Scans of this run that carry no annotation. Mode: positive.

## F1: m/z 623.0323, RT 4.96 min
above 20% of base peak: 393.9641, 475.9908, 477.9862, 540.0043, 558.0153, 623.0318
5-20%: 289.9316, 290.9158, 331.9444, 351.9510, 353.9469, 413.9711, 415.9659, 455.9832, 457.9781, 541.0085
below 5%: 311.9379, 373.9593

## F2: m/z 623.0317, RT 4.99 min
above 20% of base peak: 393.9654, 477.9861, 540.0041, 558.0137, 623.0316
5-20%: 269.9236, 289.9315, 331.9441, 351.9512, 395.9591, 413.9716, 415.9667, 455.9830, 457.9804, 475.9915, 541.0078
below 5%: 125.9658, 353.9463

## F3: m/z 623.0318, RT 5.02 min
above 20% of base peak: 393.9648, 475.9894, 477.9859, 540.0043, 558.0153, 623.0323
5-20%: 289.9314, 290.9167, 331.9454, 351.9512, 353.9471, 413.9712, 415.9652, 455.9825, 457.9800, 541.0084
below 5%: 125.9663, 333.9416

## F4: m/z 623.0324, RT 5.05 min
above 20% of base peak: 393.9638, 455.9824, 475.9890, 477.9857, 540.0042, 558.0150, 623.0313
5-20%: 269.9233, 289.9319, 331.9442, 351.9508, 353.9465, 373.9564, 395.9615, 413.9712, 415.9651, 457.9775, 541.0064

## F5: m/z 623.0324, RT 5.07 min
above 20% of base peak: 393.9626, 475.9894, 477.9851, 540.0040, 558.0151, 623.0311
5-20%: 289.9315, 331.9445, 351.9524, 413.9715, 415.9678, 455.9836, 457.9788, 541.0068
below 5%: 269.9246, 287.9341, 291.9271, 353.9460

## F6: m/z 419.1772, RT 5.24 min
above 20% of base peak: 419.1771
5-20%: 146.9577, 285.0969, 321.1342

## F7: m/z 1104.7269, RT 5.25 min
above 20% of base peak: 682.6373, 683.6431
5-20%: 664.6234, 665.6273, 684.6467
below 5%: 680.6630

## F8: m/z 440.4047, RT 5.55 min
above 20% of base peak: 283.2511, 340.3111, 341.3158, 440.4029
5-20%: 102.0633, 284.2570, 300.2795, 301.2775, 438.1972
below 5%: 85.0335, 128.0843, 367.3331

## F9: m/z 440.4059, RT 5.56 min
above 20% of base peak: 283.2516, 340.3131, 341.3173, 440.4068
5-20%: 85.0332, 102.0636, 123.0899, 284.2506, 300.2779
below 5%: 123.0165, 184.1511, 301.2841, 366.3282, 438.1850

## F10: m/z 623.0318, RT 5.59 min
above 20% of base peak: 393.9641, 475.9911, 477.9849, 540.0038, 558.0159, 623.0310
5-20%: 289.9319, 331.9440, 351.9508, 353.9473, 413.9726, 415.9668, 455.9814, 457.9776, 541.0081
below 5%: 269.9243, 290.9171, 395.9605

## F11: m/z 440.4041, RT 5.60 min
above 20% of base peak: 283.2489, 340.3113, 341.3159, 440.4044
5-20%: 84.0496, 85.0349, 102.0648, 284.2553, 300.2769, 301.2808, 438.1909
below 5%: 384.3367

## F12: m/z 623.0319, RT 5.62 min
above 20% of base peak: 393.9633, 455.9838, 475.9901, 477.9855, 540.0046, 558.0161, 623.0319
5-20%: 269.9236, 289.9325, 331.9439, 333.9416, 351.9522, 413.9711, 415.9682, 457.9779, 541.0067
below 5%: 353.9470, 373.9581

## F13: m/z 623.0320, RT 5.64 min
above 20% of base peak: 393.9644, 477.9850, 540.0037, 558.0153, 623.0315
5-20%: 287.9351, 289.9311, 331.9440, 351.9507, 413.9712, 415.9649, 455.9828, 475.9889, 541.0057
below 5%: 333.9414, 373.9573, 457.9771, 478.9811

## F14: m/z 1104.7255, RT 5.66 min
above 20% of base peak: 682.6367, 683.6389
5-20%: 300.2810, 665.6183, 680.6584, 684.6431
below 5%: 264.2515, 282.2679, 424.3712, 646.6063, 664.6363, 681.6609, 685.6572

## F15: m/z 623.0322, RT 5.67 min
above 20% of base peak: 393.9639, 477.9862, 540.0040, 558.0156, 623.0322
5-20%: 289.9308, 331.9446, 351.9515, 353.9487, 373.9593, 413.9722, 415.9661, 455.9836, 457.9802, 475.9915, 541.0062
below 5%: 333.9414, 395.9598

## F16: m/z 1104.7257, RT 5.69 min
above 20% of base peak: 682.6351, 683.6376
5-20%: 300.2789, 664.6293, 681.6580, 684.6459
below 5%: 184.0547, 282.2639, 646.6207, 680.6514, 685.6380

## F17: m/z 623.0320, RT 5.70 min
above 20% of base peak: 393.9629, 455.9824, 475.9900, 477.9867, 540.0043, 558.0155, 623.0324
5-20%: 289.9326, 329.9492, 331.9454, 351.9516, 413.9713, 415.9674, 457.9782, 541.0059, 619.4389, 620.4403
below 5%: 478.9855

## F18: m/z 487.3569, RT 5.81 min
above 20% of base peak: 485.1088, 487.3558

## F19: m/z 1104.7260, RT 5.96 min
above 20% of base peak: 682.6359, 683.6408
5-20%: 664.6223, 680.6566, 681.6653, 684.6437
below 5%: 282.2663, 300.2819, 442.3885, 646.6206, 665.6247, 685.6499

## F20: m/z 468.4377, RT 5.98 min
above 20% of base peak: 311.2834, 368.3443, 369.3462, 468.4375
5-20%: 102.0640, 312.2897, 328.3095, 329.3123
below 5%: 370.3506

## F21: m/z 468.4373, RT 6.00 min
above 20% of base peak: 311.2839, 368.3452, 369.3501, 468.4370
5-20%: 102.0638, 123.0900, 312.2911, 328.3122, 370.3522
below 5%: 80.9172, 82.9130, 85.0351, 109.0777, 128.0825, 329.3166, 353.2560, 405.2154, 412.3773

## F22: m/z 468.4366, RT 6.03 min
above 20% of base peak: 311.2843, 312.2873, 368.3448, 369.3484, 468.4375
5-20%: 85.0338, 102.0631, 123.0906, 328.3121
below 5%: 83.0542, 84.0503, 85.0692, 123.0543, 313.2998, 329.3141, 370.3487, 412.3651

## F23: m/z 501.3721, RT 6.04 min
above 20% of base peak: 501.3729
below 5%: 175.0531, 499.2300, 499.3363

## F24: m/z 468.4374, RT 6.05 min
above 20% of base peak: 311.2845, 368.3445, 369.3494, 468.4358
5-20%: 85.0325, 102.0628, 312.2877, 328.3130, 329.3098
below 5%: 184.1522, 394.3652

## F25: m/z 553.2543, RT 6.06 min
above 20% of base peak: 553.2555
below 5%: 296.3179, 550.6285

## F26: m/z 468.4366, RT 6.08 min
above 20% of base peak: 311.2831, 368.3443, 468.4390
5-20%: 102.0630, 123.0905, 312.2853, 328.3122, 369.3462
below 5%: 85.0341, 95.0578, 103.0664, 128.0818, 313.2895, 329.3098, 370.3525

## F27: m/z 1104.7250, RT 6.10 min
above 20% of base peak: 682.6357, 683.6395
5-20%: 664.6219, 680.6583, 684.6419
below 5%: 265.2384, 282.2651, 300.2816, 646.6102, 665.6298, 681.6603

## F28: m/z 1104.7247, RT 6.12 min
above 20% of base peak: 682.6367, 683.6421
5-20%: 664.6207, 665.6252, 680.6598, 684.6389
below 5%: 300.2795, 681.6295, 685.6381, 700.6445

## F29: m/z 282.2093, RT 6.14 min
above 20% of base peak: 134.0721, 282.2100
5-20%: 135.0761, 210.1116, 211.1173
below 5%: 95.0572, 201.0624, 212.1205

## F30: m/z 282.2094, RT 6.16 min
above 20% of base peak: 134.0719, 282.2094
5-20%: 135.0757, 210.1114, 211.1176
below 5%: 106.0377, 224.1253

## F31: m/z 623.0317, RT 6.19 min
above 20% of base peak: 393.9655, 475.9898, 477.9859, 540.0038, 558.0159, 623.0317
5-20%: 289.9329, 331.9441, 351.9517, 413.9698, 415.9659, 455.9837, 457.9790, 541.0060
below 5%: 287.9357, 290.9159, 353.9485, 478.9902

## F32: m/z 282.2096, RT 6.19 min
above 20% of base peak: 134.0722, 282.2093
5-20%: 135.0756, 210.1097, 211.1183
below 5%: 106.0372, 170.0760, 212.1252

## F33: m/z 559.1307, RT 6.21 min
above 20% of base peak: 559.1290
5-20%: 223.0470, 286.9974, 301.0446, 357.0602
below 5%: 225.0245, 227.0272, 299.0534

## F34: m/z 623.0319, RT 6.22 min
above 20% of base peak: 393.9638, 477.9850, 540.0042, 558.0151, 623.0311
5-20%: 289.9307, 331.9442, 351.9520, 413.9713, 415.9668, 455.9833, 457.9797, 475.9902, 541.0071
below 5%: 269.9234, 290.9160, 311.9340, 353.9516

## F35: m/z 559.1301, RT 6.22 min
above 20% of base peak: 559.1301
5-20%: 224.0483, 284.9994, 286.9954, 357.0589
below 5%: 223.0446, 225.0295, 227.0251, 299.0472, 300.0514, 301.0471, 301.2012, 302.0467, 358.0541

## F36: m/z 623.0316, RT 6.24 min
above 20% of base peak: 393.9632, 475.9906, 477.9856, 540.0033, 558.0142, 623.0316
5-20%: 289.9310, 290.9151, 331.9449, 351.9506, 373.9568, 413.9713, 415.9661, 455.9831, 457.9774, 541.0055
below 5%: 125.9666, 269.9254

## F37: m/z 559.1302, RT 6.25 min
above 20% of base peak: 559.1285
5-20%: 223.0462, 225.0438, 285.0013, 300.0511, 301.0472, 355.0645, 356.0673, 357.0636
below 5%: 90.9448, 184.0563, 225.0257, 287.0001

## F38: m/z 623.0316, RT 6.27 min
above 20% of base peak: 393.9643, 475.9901, 477.9848, 540.0041, 558.0157, 623.0315
5-20%: 289.9315, 331.9454, 351.9517, 353.9467, 413.9706, 415.9652, 455.9837, 457.9789, 541.0061
below 5%: 125.9659, 291.9271, 559.0188

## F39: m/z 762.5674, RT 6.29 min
above 20% of base peak: 184.0540, 603.5325, 604.5388
5-20%: 185.0580, 263.2247, 306.2664, 341.2986, 587.5349, 605.5371, 619.5366, 620.5311, 759.3976
below 5%: 86.0670, 245.2093, 251.2182, 267.2552, 588.5450, 760.3962

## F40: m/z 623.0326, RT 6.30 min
above 20% of base peak: 393.9645, 475.9893, 477.9857, 540.0040, 558.0152, 623.0315
5-20%: 269.9232, 289.9313, 331.9437, 351.9507, 413.9716, 415.9677, 455.9841, 457.9797, 541.0067
below 5%: 287.9350, 291.9285, 333.9407

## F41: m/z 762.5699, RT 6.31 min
above 20% of base peak: 184.0539, 603.5349, 604.5364
5-20%: 81.0389, 185.0573, 245.2140, 341.2911, 587.5333, 605.5443, 619.5331
below 5%: 95.0559, 124.9744, 147.0962, 177.1559, 263.2243, 306.2666, 337.2617, 759.5176

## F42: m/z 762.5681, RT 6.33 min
above 20% of base peak: 184.0539, 603.5334, 604.5386
5-20%: 185.0571, 251.2216, 341.2969, 605.5345, 619.5303, 620.5320
below 5%: 123.0925, 135.0905, 169.1344, 183.1187, 263.2200, 267.2577, 279.2186, 337.2638, 467.3723

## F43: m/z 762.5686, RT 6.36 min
above 20% of base peak: 184.0536, 603.5334, 604.5388, 619.5304
5-20%: 109.0734, 185.0574, 263.2206, 272.2485, 341.2949, 587.5445, 605.5321
below 5%: 138.0664, 183.1174, 186.0593, 279.2169, 308.2407, 588.5347, 620.5338

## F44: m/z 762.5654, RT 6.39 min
above 20% of base peak: 184.0537, 603.5344, 604.5369, 619.5302
5-20%: 109.0735, 169.1378, 183.1180, 185.0555, 251.2233, 279.2236, 341.2971, 353.2639, 591.4973, 605.5382, 620.5367
below 5%: 121.0760, 337.2661, 760.6171

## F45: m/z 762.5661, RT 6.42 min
above 20% of base peak: 184.0543, 603.5335, 604.5392, 619.5319
5-20%: 185.0576, 251.2257, 267.2542, 279.2206, 605.5435, 620.5301
below 5%: 95.0559, 138.0706, 151.1267, 183.1166, 245.2159, 261.2074, 310.3066, 591.4975

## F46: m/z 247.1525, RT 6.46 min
above 20% of base peak: 124.0621, 148.0653
5-20%: 107.0326, 125.0607, 165.0921
below 5%: 83.0310

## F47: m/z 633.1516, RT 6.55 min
above 20% of base peak: 633.1490
5-20%: 223.0480, 224.0445, 225.0529, 301.0488, 324.3542, 352.3855, 355.0644, 357.0586, 361.0170
below 5%: 281.0361, 282.0410, 285.0004, 287.0006, 300.0558, 358.0638, 360.0287, 631.4259

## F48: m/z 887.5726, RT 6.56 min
above 20% of base peak: 515.2406, 575.2648, 576.2662, 885.5621, 887.5724
5-20%: 184.0570, 237.0915, 459.2108, 473.2311, 474.2389, 516.2461, 547.2758, 577.2642, 827.5536, 828.5598, 869.5456, 870.5685

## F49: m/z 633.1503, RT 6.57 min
above 20% of base peak: 633.1495
5-20%: 223.0467, 299.0522, 355.0613, 357.0613
below 5%: 224.0480, 225.0424, 284.9971, 286.9984, 300.0486, 301.0468, 352.3868, 356.0663, 358.0628, 359.0584, 361.0204, 362.0159, 372.0910

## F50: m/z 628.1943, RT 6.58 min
above 20% of base peak: 223.0472, 225.0276, 284.9984, 299.0507, 355.0617, 356.0624
5-20%: 149.0213, 224.0491, 266.9866, 281.0389, 285.9979, 300.0499, 341.0068, 357.0582, 359.0213, 360.0185, 371.0941, 429.0869

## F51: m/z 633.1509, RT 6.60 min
above 20% of base peak: 633.1492
5-20%: 223.0477, 284.9974, 286.9964, 299.0522, 355.0629, 356.0596, 357.0600, 358.0594
below 5%: 224.0480, 225.0267, 225.0453, 286.0013, 300.0529, 301.0495, 324.3520, 361.0225, 373.0938

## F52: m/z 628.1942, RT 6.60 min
above 20% of base peak: 223.0473, 284.9984, 299.0505, 355.0625, 356.0611, 357.0617, 359.0218, 371.0929
5-20%: 73.0144, 167.0343, 224.0461, 225.0267, 266.9849, 267.9854, 300.0514, 360.0217, 372.0935, 429.0812

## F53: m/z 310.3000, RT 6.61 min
above 20% of base peak: 310.3012
5-20%: 121.0761, 142.0972

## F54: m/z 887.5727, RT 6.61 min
above 20% of base peak: 515.2402, 575.2646, 576.2642, 885.5569, 887.5735
5-20%: 184.0538, 516.2444, 547.2693, 577.2799, 593.2801, 869.5638, 870.5661, 884.5974
below 5%: 467.3725, 473.2317, 488.2532, 548.2693, 885.6782

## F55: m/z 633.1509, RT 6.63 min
above 20% of base peak: 357.0603, 633.1501
5-20%: 223.0451, 225.0457, 300.0505, 301.0506, 324.3550, 352.3842, 355.0637, 356.0616, 358.0614, 361.0228, 631.4479, 631.5000

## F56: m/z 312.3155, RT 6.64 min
above 20% of base peak: 310.3015, 312.3152
5-20%: 116.0831, 268.2884
below 5%: 126.0666, 237.1003, 269.2839

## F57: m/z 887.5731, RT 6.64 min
above 20% of base peak: 515.2442, 575.2651, 576.2665, 885.5565, 887.5720
5-20%: 184.0537, 473.2326, 487.2453, 516.2363, 577.2662, 827.5463, 869.5539, 870.5667, 884.7141, 885.7253
below 5%: 548.2784, 575.5009, 828.5638

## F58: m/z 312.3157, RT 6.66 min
above 20% of base peak: 310.2998, 312.3162
below 5%: 256.2477

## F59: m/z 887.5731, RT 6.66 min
above 20% of base peak: 515.2435, 575.2647, 576.2682, 885.5558, 887.5723
5-20%: 184.0555, 473.2288, 516.2397, 577.2679, 869.5579, 870.5733, 885.7247
below 5%: 459.2189, 460.2173, 517.2509, 547.2722, 593.2685, 827.5438

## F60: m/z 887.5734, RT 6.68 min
above 20% of base peak: 515.2421, 575.2639, 576.2697, 885.5553, 887.5680
5-20%: 184.0538, 516.2474, 547.2643, 577.2750, 593.2641, 869.5670, 870.5683
below 5%: 163.0911, 283.0097, 459.2161, 517.2496, 633.4984, 884.6500

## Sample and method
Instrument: impact HD
Study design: Extracts of Trachymyrmex septentrionalis fungus gardens were collected on sampling trips in New Jersey (2017) and North Carolina (2019) and profiled by LC-MS/MS. The design is observational, comparing sampling region and garden chamber, with blanks, QC and standards included.
Sample: run type: blank
Project: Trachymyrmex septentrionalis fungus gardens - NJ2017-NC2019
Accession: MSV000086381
